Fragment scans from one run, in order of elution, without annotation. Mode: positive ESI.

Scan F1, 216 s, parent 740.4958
89.064 515
133.092 999
134.095 84
175.104 79
177.121 466
221.148 124
265.175 69
723.469 213
724.474 76
740.498 238

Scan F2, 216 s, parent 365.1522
73.032 154
89.065 337
105.040 113
163.083 124
167.076 172
251.138 114
263.091 115
349.210 152
363.196 205
365.151 999

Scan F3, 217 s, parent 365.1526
89.064 179
105.039 240
107.054 158
123.088 122
167.083 145
257.120 148
301.111 141
347.201 111
349.215 239
365.154 999

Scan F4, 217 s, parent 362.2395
73.034 43
89.063 85
95.054 49
105.038 654
106.041 48
163.083 999
164.082 45
167.079 55

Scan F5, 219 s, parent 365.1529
105.039 356
135.090 173
149.068 266
156.145 402
167.079 244
183.158 309
301.107 182
349.212 164
363.229 210
365.156 999

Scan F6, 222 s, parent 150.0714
77.044 225
95.055 305
105.041 999
106.044 88

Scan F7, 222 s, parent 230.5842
77.043 73
95.054 99
105.040 999
106.043 115
149.068 582
150.072 98
161.000 107
179.012 233
197.023 433
215.034 651

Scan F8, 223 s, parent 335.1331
105.040 870
149.068 201
163.037 217
179.011 211
181.048 159
197.023 377
215.034 593
230.083 999
267.068 348
285.080 531

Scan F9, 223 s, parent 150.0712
77.044 236
95.055 300
105.041 999
106.044 85

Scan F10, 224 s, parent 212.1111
77.044 69
95.055 100
105.040 999
106.043 97
149.068 508
150.071 58

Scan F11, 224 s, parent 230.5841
77.044 70
95.055 112
105.040 999
106.043 96
149.068 516
161.000 102
179.012 267
197.023 498
215.034 740
216.038 72

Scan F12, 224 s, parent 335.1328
105.040 999
149.068 220
163.037 222
179.012 227
181.048 159
197.023 399
215.035 686
230.082 906
267.068 326
285.080 539

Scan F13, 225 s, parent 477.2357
199.085 128
211.086 230
223.087 300
237.103 388
251.119 176
261.141 173
279.152 999
280.156 237
297.164 916
298.167 201

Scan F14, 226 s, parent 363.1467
105.039 999
186.073 681
195.077 776
197.022 609
199.083 481
215.034 689
267.067 446
279.152 450
285.077 588
353.124 725

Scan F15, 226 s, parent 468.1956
102.096 207
105.040 239
228.084 208
258.096 332
261.125 260
267.102 375
282.116 355
285.078 206
363.145 999
371.136 292

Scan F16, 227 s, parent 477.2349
211.086 223
223.087 328
225.101 133
237.103 428
251.119 159
261.140 202
279.152 982
280.155 255
297.163 999
298.167 225

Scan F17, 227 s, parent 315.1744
105.039 395
149.067 999
150.071 79
199.084 69
211.086 78
219.091 41
223.087 100
237.103 68
251.119 42

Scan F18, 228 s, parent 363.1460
99.050 243
105.040 999
106.043 314
163.083 545
181.055 265
186.071 231
195.077 354
215.032 442
285.080 301
353.126 203

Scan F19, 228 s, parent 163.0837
77.043 189
91.061 61
95.054 401
96.059 54
100.997 83
105.040 999
105.076 54
106.046 64
119.008 103
137.017 51

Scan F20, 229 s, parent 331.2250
105.039 353
149.067 999
150.070 97
197.023 42
215.034 86
285.083 47
329.209 121
331.225 921

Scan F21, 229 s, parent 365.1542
105.039 256
149.067 163
197.024 144
215.033 286
251.137 999
285.076 200
293.152 251
349.215 491
363.200 208
365.155 546

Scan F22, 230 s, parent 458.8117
87.049 158
89.065 999
102.073 144
105.039 162
133.093 901
177.121 365
233.091 968
234.093 151
249.162 157
251.172 437

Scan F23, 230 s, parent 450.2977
89.065 429
102.073 214
133.092 535
149.066 148
233.091 311
237.121 155
239.069 148
257.083 461
275.094 999
285.075 240

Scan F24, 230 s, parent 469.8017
89.064 731
131.092 342
133.093 999
144.084 236
149.067 409
177.121 384
233.089 413
261.123 755
283.045 256
467.283 565

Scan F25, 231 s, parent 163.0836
77.043 185
91.058 92
95.054 224
98.982 85
100.996 63
103.057 47
105.041 999
119.005 90
137.019 65
145.025 89

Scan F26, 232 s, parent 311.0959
92.055 195
108.050 345
154.069 109
155.077 74
156.019 396
156.085 999
173.067 70
218.034 77
245.115 114
311.096 182

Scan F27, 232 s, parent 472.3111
80.060 186
89.064 999
102.073 237
133.093 703
149.067 243
177.121 323
233.091 262
261.122 226
263.102 226
285.080 195

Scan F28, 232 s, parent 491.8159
89.065 748
133.093 999
144.085 235
177.121 570
221.150 148
233.088 146
279.148 171
285.079 140
297.164 177
469.274 144

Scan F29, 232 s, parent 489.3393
89.064 999
124.088 145
133.093 830
144.085 273
177.121 629
221.148 150
233.089 254
277.115 199
285.081 150
469.274 157

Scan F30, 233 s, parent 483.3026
89.064 858
133.092 999
139.082 327
177.120 294
197.021 280
215.033 518
267.071 305
285.079 419
365.145 426
383.157 433

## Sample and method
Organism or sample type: Homo sapiens
Acquired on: maXis
Preparation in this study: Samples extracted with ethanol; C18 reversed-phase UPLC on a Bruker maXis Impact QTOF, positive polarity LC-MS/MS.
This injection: method: C18 RP-UPLC maXis Impact positive mode; material: oral cavity swab; clinical group: healthy late preterm infant
